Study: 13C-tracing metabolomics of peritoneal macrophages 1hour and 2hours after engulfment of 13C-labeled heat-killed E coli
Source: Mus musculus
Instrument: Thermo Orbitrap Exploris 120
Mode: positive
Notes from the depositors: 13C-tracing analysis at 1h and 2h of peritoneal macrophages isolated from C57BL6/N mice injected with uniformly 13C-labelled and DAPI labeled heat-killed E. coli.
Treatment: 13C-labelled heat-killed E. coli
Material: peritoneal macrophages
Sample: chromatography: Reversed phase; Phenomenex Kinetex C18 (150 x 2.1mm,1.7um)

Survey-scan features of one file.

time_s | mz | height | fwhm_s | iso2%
121 | 385.183 | 1.2e5 | 2 | -
121 | 69.070 | 7.8e4 | 1 | -
121 | 143.143 | 5.9e4 | 1 | -
121 | 349.199 | 5.8e4 | 6 | -
121 | 526.314 | 5.3e4 | 10 | -
121 | 526.293 | 4.6e4 | 2 | -
122 | 99.512 | 5.9e5 | 4 | -
122 | 302.305 | 5.5e5 | 2 | -
122 | 272.258 | 3.6e5 | 2 | -
122 | 90.009 | 2.4e5 | 3 | -
122 | 318.300 | 1.5e5 | 2 | -
122 | 335.219 | 1.0e5 | 8 | -
122 | 294.240 | 7.8e4 | 2 | -
122 | 324.301 | 4.8e4 | 3 | -
122 | 228.196 | 1.1e6 | 2 | -
122 | 250.178 | 9.4e5 | 2 | -
122 | 351.214 | 1.4e5 | 8 | -
122 | 112.520 | 1.3e5 | 2 | -
122 | 367.991 | 9.4e4 | 10 | -
122 | 369.225 | 7.6e4 | 8 | -
122 | 500.380 | 7.5e4 | 2 | -
122 | 321.240 | 7.2e4 | 6 | -
122 | 294.866 | 6.1e4 | 13 | -
122 | 265.177 | 5.1e4 | 5 | -
122 | 389.973 | 4.5e4 | 9 | -
122 | 193.159 | 4.5e4 | 3 | -
122 | 247.227 | 4.8e4 | 2 | -
123 | 213.146 | 9.5e5 | 2 | -
123 | 191.164 | 1.2e5 | 2 | -
123 | 372.882 | 6.8e4 | 8 | -
123 | 223.169 | 5.0e4 | 13 | -
123 | 329.316 | 5.0e4 | 2 | -
123 | 362.853 | 4.5e4 | 8 | -
123 | 270.316 | 1.8e5 | 2 | -
123 | 397.325 | 1.8e5 | 9 | -
123 | 725.521 | 4.6e4 | 7 | -
123 | 223.064 | 1.7e5 | 2 | -
123 | 416.337 | 1.2e5 | 2 | -
123 | 300.290 | 1.3e6 | 2 | -
123 | 387.180 | 7.1e5 | 2 | -
123 | 404.207 | 6.9e5 | 2 | -
123 | 616.177 | 3.6e5 | 5 | -
123 | 282.279 | 3.3e5 | 2 | -
123 | 301.075 | 3.2e5 | 2 | -
123 | 425.136 | 1.9e5 | 2 | -
123 | 455.218 | 7.1e4 | 2 | -
124 | 372.311 | 4.2e5 | 2 | -
124 | 203.201 | 1.3e5 | 2 | -
124 | 374.326 | 1.1e5 | 2 | -
124 | 337.235 | 9.6e4 | 8 | -
124 | 340.357 | 8.6e4 | 6 | -
124 | 183.138 | 5.0e4 | 3 | -
124 | 385.167 | 2.3e5 | 2 | -
124 | 151.075 | 2.1e5 | 2 | -
124 | 213.600 | 1.8e5 | 2 | -
124 | 210.185 | 8.4e4 | 2 | -
124 | 376.306 | 7.7e4 | 1 | -
124 | 185.190 | 6.3e4 | 3 | -
124 | 185.154 | 6.2e4 | 2 | -
124 | 739.403 | 5.9e4 | 1 | -
124 | 313.237 | 1.0e6 | 2 | -
124 | 375.212 | 2.0e5 | 2 | -
124 | 277.216 | 1.4e5 | 2 | -
124 | 192.138 | 1.3e5 | 2 | -
124 | 369.204 | 1.1e5 | 2 | -
124 | 348.274 | 9.7e4 | 2 | -
124 | 185.117 | 7.3e4 | 2 | -
124 | 111.092 | 7.3e4 | 5 | -
124 | 411.188 | 7.1e4 | 2 | -
124 | 381.243 | 6.3e4 | 6 | -
124 | 214.253 | 6.3e4 | 5 | -
124 | 211.133 | 6.2e4 | 2 | -
124 | 426.170 | 5.1e4 | 1 | -
124 | 407.149 | 4.8e4 | 2 | -
124 | 239.201 | 4.6e4 | 4 | -
124 | 767.435 | 2.2e5 | 1 | -
124 | 442.353 | 5.4e4 | 2 | -
124 | 165.091 | 4.9e4 | 1 | -
124 | 284.295 | 4.8e4 | 2 | -
125 | 255.232 | 1.4e5 | 5 | -
125 | 579.362 | 9.0e4 | 2 | -
125 | 243.196 | 5.3e4 | 3 | -
125 | 323.183 | 4.7e4 | 3 | -
125 | 398.327 | 1.4e5 | 2 | -
125 | 225.149 | 9.8e4 | 2 | -
125 | 601.375 | 5.7e4 | 2 | -
125 | 304.300 | 7.8e5 | 2 | -
125 | 225.196 | 2.9e5 | 1 | -
125 | 535.335 | 1.8e5 | 2 | -
125 | 342.373 | 1.4e5 | 6 | -
125 | 557.348 | 1.3e5 | 2 | -
125 | 279.157 | 6.7e4 | 2 | -
125 | 558.421 | 6.0e4 | 1 | -
126 | 371.327 | 9.9e5 | 2 | -
126 | 393.309 | 6.6e5 | 2 | -
126 | 703.508 | 1.0e5 | 5 | -
126 | 331.002 | 8.6e4 | 1 | -
126 | 273.242 | 6.7e4 | 6 | -
126 | 515.800 | 5.8e4 | 2 | -
126 | 329.005 | 2.7e5 | 1 | -
126 | 513.322 | 2.5e5 | 2 | -
126 | 327.008 | 2.4e5 | 2 | -
126 | 491.309 | 2.2e5 | 2 | -
126 | 311.185 | 1.0e5 | 1 | -
126 | 199.181 | 8.9e4 | 3 | -
126 | 140.068 | 8.7e4 | 7 | -
126 | 493.787 | 7.6e4 | 1 | -
126 | 299.183 | 7.3e4 | 2 | -
126 | 784.576 | 6.8e4 | 3 | -
126 | 766.573 | 6.8e4 | 4 | -
126 | 383.259 | 6.1e4 | 7 | -
126 | 816.589 | 5.3e4 | 5 | -
126 | 268.263 | 5.3e4 | 1 | -
126 | 469.296 | 2.1e5 | 2 | -
126 | 102.092 | 1.0e5 | 21 | -
126 | 447.283 | 9.3e4 | 2 | -
126 | 818.604 | 7.1e4 | 2 | -
126 | 743.576 | 5.5e4 | 4 | -
126 | 758.558 | 5.0e4 | 5 | -
126 | 343.118 | 4.7e4 | 1 | -
126 | 783.069 | 4.5e4 | 3 | -
126 | 398.241 | 6.4e4 | 1 | -
126 | 404.124 | 6.0e4 | 1 | -
126 | 449.760 | 5.9e4 | 2 | -
126 | 424.342 | 5.7e4 | 2 | -
126 | 850.555 | 4.6e4 | 2 | -
127 | 407.346 | 2.5e5 | 22 | -
127 | 767.434 | 2.3e5 | 1 | -
127 | 572.359 | 1.8e5 | 2 | -
127 | 393.286 | 1.7e5 | 2 | -
127 | 471.774 | 7.0e4 | 2 | -
127 | 452.249 | 6.7e4 | 2 | -
127 | 788.479 | 6.0e4 | 2 | -
127 | 255.582 | 5.1e5 | 2 | -
127 | 276.096 | 2.2e5 | 1 | -
127 | 540.307 | 2.1e5 | 1 | -
127 | 108.060 | 1.3e5 | 1 | -
127 | 90.008 | 1.3e5 | 2 | -
127 | 103.803 | 1.1e5 | 1 | -
127 | 542.323 | 1.1e5 | 2 | -
127 | 109.299 | 1.0e5 | 1 | -
127 | 537.118 | 9.2e4 | 2 | -
127 | 593.406 | 7.8e4 | 2 | -
127 | 151.112 | 5.7e4 | 3 | -
127 | 398.312 | 4.9e4 | 2 | -
127 | 69.045 | 1.2e6 | 2 | -
127 | 281.138 | 1.2e6 | 3 | -
127 | 202.078 | 1.0e6 | 90 | -
127 | 867.372 | 9.5e5 | 2 | 19
127 | 124.087 | 7.7e5 | 1 | -
127 | 113.071 | 6.1e5 | 1 | -
127 | 295.118 | 5.2e5 | 2 | -
127 | 119.085 | 4.9e5 | 2 | -
127 | 397.201 | 4.6e5 | 2 | -
127 | 94.600 | 3.8e5 | 2 | -
127 | 549.380 | 3.5e5 | 2 | -
127 | 515.137 | 3.3e5 | 2 | -
127 | 94.050 | 3.3e5 | 1 | -
127 | 505.181 | 2.8e5 | 3 | -
127 | 476.265 | 2.3e5 | 2 | -
127 | 235.069 | 2.3e5 | 2 | -
127 | 555.318 | 2.1e5 | 2 | -
127 | 473.265 | 2.0e5 | 3 | -
127 | 501.296 | 2.0e5 | 2 | -
127 | 531.274 | 1.9e5 | 1 | -
127 | 299.149 | 1.8e5 | 2 | -
127 | 495.152 | 1.8e5 | 3 | 60
127 | 94.712 | 1.8e5 | 2 | -
127 | 488.301 | 1.6e5 | 3 | -
127 | 527.275 | 1.5e5 | 3 | -
127 | 94.161 | 1.5e5 | 1 | -
127 | 571.393 | 1.5e5 | 2 | -
127 | 499.280 | 1.4e5 | 1 | -
127 | 172.170 | 1.2e5 | 3 | -
127 | 573.168 | 1.2e5 | 1 | -
127 | 249.206 | 1.1e5 | 1 | -
127 | 505.107 | 1.1e5 | 2 | -
127 | 135.079 | 1.0e5 | 3 | -
127 | 165.076 | 9.9e4 | 2 | -
127 | 235.133 | 9.4e4 | 2 | -
127 | 119.087 | 9.2e4 | 2 | -
127 | 442.171 | 8.8e4 | 1 | -
127 | 551.858 | 8.4e4 | 2 | -
127 | 703.575 | 8.1e4 | 16 | -
127 | 502.280 | 8.0e4 | 3 | -
127 | 256.582 | 7.3e4 | 3 | -
127 | 177.127 | 6.9e4 | 2 | -
127 | 271.188 | 6.6e4 | 2 | -
127 | 744.454 | 6.6e4 | 1 | -
127 | 510.134 | 6.3e4 | 2 | -
127 | 362.217 | 5.5e4 | 2 | -
127 | 472.269 | 5.3e4 | 2 | -
127 | 279.123 | 5.0e4 | 2 | -
127 | 144.982 | 1.2e6 | 7 | -
127 | 150.128 | 7.6e5 | 9 | -
127 | 458.254 | 7.2e5 | 2 | -
127 | 446.254 | 6.7e5 | 3 | -
127 | 527.367 | 5.5e5 | 2 | -
127 | 462.249 | 3.5e5 | 2 | -
127 | 258.279 | 2.7e5 | 4 | -
127 | 119.086 | 2.2e5 | 2 | -
127 | 135.081 | 2.2e5 | 3 | -
127 | 444.239 | 1.9e5 | 2 | -
127 | 529.844 | 1.5e5 | 2 | -
127 | 406.338 | 1.4e5 | 11 | -
127 | 731.607 | 9.9e4 | 14 | -
127 | 413.196 | 7.2e4 | 3 | -
127 | 255.195 | 7.1e4 | 4 | -
127 | 385.333 | 6.8e4 | 24 | -
127 | 327.271 | 5.8e4 | 19 | -
127 | 532.291 | 5.4e4 | 3 | -
127 | 277.107 | 5.1e4 | 2 | -
128 | 153.139 | 7.1e5 | 8 | -
128 | 295.190 | 2.0e5 | 2 | -
128 | 681.495 | 1.5e5 | 5 | -
128 | 82.053 | 1.4e5 | 4 | -
128 | 452.277 | 1.3e5 | 3 | -
128 | 554.273 | 1.0e5 | 3 | -
128 | 627.346 | 5.6e4 | 3 | -
128 | 683.972 | 5.3e4 | 3 | -
128 | 79.029 | 5.2e4 | 2 | -
128 | 544.302 | 4.9e4 | 2 | -
128 | 253.216 | 4.8e4 | 13 | -
128 | 505.353 | 9.3e5 | 2 | -
128 | 398.340 | 2.9e5 | 21 | -
128 | 507.831 | 2.8e5 | 2 | -
128 | 474.259 | 5.8e4 | 3 | -
128 | 165.164 | 4.8e4 | 1 | -
128 | 483.340 | 1.3e6 | 2 | -
128 | 298.347 | 5.3e5 | 2 | -
128 | 485.818 | 3.8e5 | 2 | -
128 | 103.087 | 1.2e5 | 4 | -
128 | 74.060 | 9.4e4 | 8 | -
128 | 171.138 | 7.2e4 | 7 | -
128 | 346.331 | 6.8e4 | 2 | -
128 | 463.805 | 5.0e5 | 2 | -
128 | 545.286 | 2.8e5 | 1 | -
128 | 517.291 | 2.7e5 | 2 | -
128 | 201.185 | 2.6e5 | 2 | -
128 | 515.275 | 1.8e5 | 2 | -
128 | 567.318 | 1.2e5 | 2 | -
128 | 904.621 | 9.5e4 | 2 | -
128 | 90.008 | 9.0e4 | 4 | -
128 | 570.281 | 7.9e4 | 2 | -
128 | 200.201 | 5.3e4 | 8 | -
128 | 373.295 | 5.3e4 | 2 | -
128 | 408.351 | 5.2e4 | 6 | -
128 | 269.211 | 4.5e4 | 1 | -
129 | 441.792 | 5.6e5 | 2 | -
129 | 860.594 | 3.3e5 | 1 | -
129 | 526.293 | 3.1e5 | 2 | -
129 | 413.288 | 1.6e5 | 3 | -
129 | 183.174 | 1.2e5 | 5 | -
129 | 444.269 | 6.9e4 | 2 | -
129 | 314.269 | 5.4e4 | 9 | -
129 | 138.995 | 5.2e4 | 2 | -
129 | 788.672 | 5.2e4 | 15 | -
129 | 417.301 | 1.2e6 | 2 | -
129 | 816.568 | 6.1e5 | 2 | 12
129 | 419.779 | 5.3e5 | 2 | -
129 | 137.133 | 1.1e5 | 2 | -
129 | 821.524 | 8.8e4 | 2 | -
129 | 678.471 | 6.1e4 | 6 | -
129 | 422.257 | 5.6e4 | 1 | -
129 | 719.579 | 5.5e4 | 14 | -
129 | 415.252 | 5.2e4 | 3 | -
129 | 772.542 | 1.0e6 | 2 | 10
129 | 397.765 | 2.9e5 | 2 | -
129 | 300.290 | 2.8e5 | 2 | -
129 | 777.498 | 1.7e5 | 2 | -
129 | 250.119 | 1.4e5 | 2 | -
129 | 80.037 | 1.2e5 | 5 | -
129 | 816.705 | 8.4e4 | 19 | -
129 | 68.994 | 6.3e4 | 2 | -
129 | 383.167 | 5.2e4 | 2 | -
130 | 253.264 | 4.4e5 | 7 | -
130 | 395.288 | 2.5e5 | 2 | -
130 | 212.201 | 2.3e5 | 2 | -
130 | 661.959 | 8.7e4 | 4 | -
130 | 256.227 | 6.5e4 | 2 | -
130 | 322.272 | 6.3e4 | 2 | -
130 | 85.839 | 4.6e4 | 1 | -
130 | 733.471 | 2.6e5 | 2 | -
130 | 142.098 | 6.5e4 | 4 | -
130 | 371.228 | 6.4e4 | 3 | -
130 | 80.947 | 6.3e4 | 2 | -
130 | 502.293 | 1.1e6 | 3 | 5
130 | 689.445 | 3.5e5 | 2 | -
130 | 659.482 | 3.0e5 | 5 | -
130 | 381.330 | 2.8e5 | 34 | -
130 | 524.275 | 1.8e5 | 3 | -
130 | 283.175 | 1.3e5 | 4 | -
130 | 76.055 | 8.9e4 | 2 | -
130 | 636.461 | 5.7e4 | 5 | -
130 | 399.348 | 5.4e4 | 12 | -
130 | 546.257 | 4.8e4 | 2 | -
130 | 113.071 | 6.5e5 | 2 | -
130 | 736.577 | 4.5e5 | 42 | -
130 | 645.419 | 4.5e5 | 2 | -
130 | 811.669 | 4.0e5 | 25 | -
130 | 407.847 | 1.5e5 | 16 | -
130 | 422.324 | 1.4e5 | 2 | -
130 | 239.149 | 1.3e5 | 4 | -
130 | 71.163 | 1.1e5 | 2 | -
130 | 839.636 | 1.1e5 | 49 | -
130 | 327.201 | 1.1e5 | 4 | -
130 | 787.668 | 9.7e4 | 17 | -
130 | 444.368 | 9.0e4 | 2 | -
130 | 254.267 | 8.8e4 | 6 | -
130 | 397.333 | 6.8e4 | 15 | -
130 | 279.232 | 6.5e4 | 11 | -
130 | 749.622 | 5.8e4 | 22 | -
130 | 381.243 | 4.9e4 | 4 | -
131 | 601.393 | 4.6e5 | 2 | -
131 | 478.293 | 2.0e5 | 2 | -
131 | 66.271 | 1.1e5 | 2 | -
131 | 191.143 | 1.0e5 | 1 | -
131 | 538.387 | 7.4e4 | 6 | -
131 | 821.626 | 6.5e4 | 18 | -
131 | 443.207 | 6.3e4 | 2 | -
131 | 757.053 | 6.2e4 | 12 | -
131 | 119.086 | 5.3e4 | 5 | -
131 | 257.115 | 4.6e4 | 2 | -
131 | 124.087 | 9.5e5 | 3 | -
131 | 83.060 | 6.0e5 | 2 | -
131 | 557.366 | 4.4e5 | 2 | -
131 | 112.087 | 2.3e5 | 6 | -
131 | 235.133 | 1.3e5 | 2 | -
131 | 460.233 | 1.2e5 | 2 | -
131 | 465.189 | 1.0e5 | 1 | -
131 | 798.541 | 4.7e4 | 26 | -
131 | 99.055 | 4.1e5 | 2 | -
131 | 126.103 | 3.8e5 | 5 | -
131 | 128.118 | 3.8e5 | 4 | -
131 | 87.092 | 3.0e5 | 4 | -
131 | 288.253 | 2.7e5 | 2 | -
131 | 183.080 | 1.9e5 | 1 | -
131 | 337.235 | 1.6e5 | 3 | -
131 | 332.280 | 1.4e5 | 2 | -
131 | 163.098 | 1.4e5 | 2 | -
131 | 151.097 | 1.1e5 | 2 | -
131 | 113.108 | 9.7e4 | 4 | -
131 | 138.103 | 9.1e4 | 4 | -
131 | 140.118 | 8.3e4 | 4 | -
131 | 76.039 | 7.1e4 | 4 | -
131 | 98.071 | 6.8e4 | 4 | -
131 | 321.241 | 5.8e4 | 12 | -
131 | 402.358 | 1.2e6 | 2 | -
131 | 513.340 | 3.5e5 | 2 | -
131 | 469.314 | 3.4e5 | 2 | -
131 | 337.105 | 1.9e5 | 2 | -
131 | 297.242 | 1.4e5 | 16 | -
131 | 378.212 | 1.1e5 | 2 | -
131 | 335.306 | 8.8e4 | 9 | -
131 | 657.325 | 8.1e4 | 3 | -
131 | 528.309 | 7.3e4 | 4 | -
131 | 191.179 | 7.2e4 | 2 | -
131 | 825.657 | 6.2e4 | 32 | -
131 | 392.288 | 6.1e4 | 1 | -
131 | 412.327 | 5.3e4 | 2 | -
131 | 788.523 | 4.9e4 | 11 | -
132 | 420.332 | 9.6e5 | 2 | -
132 | 376.306 | 5.7e5 | 2 | -
132 | 307.188 | 3.2e5 | 2 | -
132 | 381.261 | 2.4e5 | 2 | -
132 | 745.594 | 1.9e5 | 38 | -
132 | 302.233 | 1.8e5 | 2 | -
132 | 554.288 | 8.9e4 | 2 | -
132 | 368.301 | 8.1e4 | 4 | -
132 | 90.008 | 6.0e4 | 2 | -
132 | 234.666 | 5.7e4 | 4 | -
132 | 253.216 | 4.9e4 | 3 | -
132 | 426.358 | 7.2e5 | 2 | -
132 | 637.469 | 4.4e5 | 4 | -
132 | 425.287 | 2.1e5 | 2 | -
132 | 474.249 | 7.5e4 | 2 | -
132 | 285.206 | 6.4e4 | 2 | -
132 | 639.946 | 9.1e4 | 3 | -
132 | 568.340 | 6.3e4 | 3 | -
133 | 281.248 | 1.2e5 | 6 | -
133 | 299.258 | 1.0e5 | 2 | -
133 | 84.622 | 9.3e4 | 42 | -
133 | 231.232 | 6.3e4 | 2 | -
133 | 328.357 | 4.6e4 | 1 | -
133 | 813.685 | 8.3e5 | 49 | -
133 | 193.122 | 1.9e5 | 2 | -
133 | 149.060 | 1.3e5 | 2 | -
133 | 781.594 | 7.3e4 | 35 | -
133 | 356.389 | 5.9e4 | 1 | -
133 | 269.211 | 5.7e4 | 6 | -
133 | 370.368 | 2.5e5 | 2 | -
133 | 201.185 | 2.2e5 | 1 | -
133 | 208.156 | 5.3e4 | 3 | -
133 | 530.288 | 5.6e5 | 2 | -
133 | 552.270 | 9.0e4 | 2 | -
133 | 182.009 | 7.2e4 | 1 | -
133 | 814.630 | 7.2e4 | 24 | -
133 | 697.432 | 6.6e4 | 2 | -
133 | 280.097 | 4.6e4 | 4 | -
134 | 332.331 | 7.7e5 | 3 | -
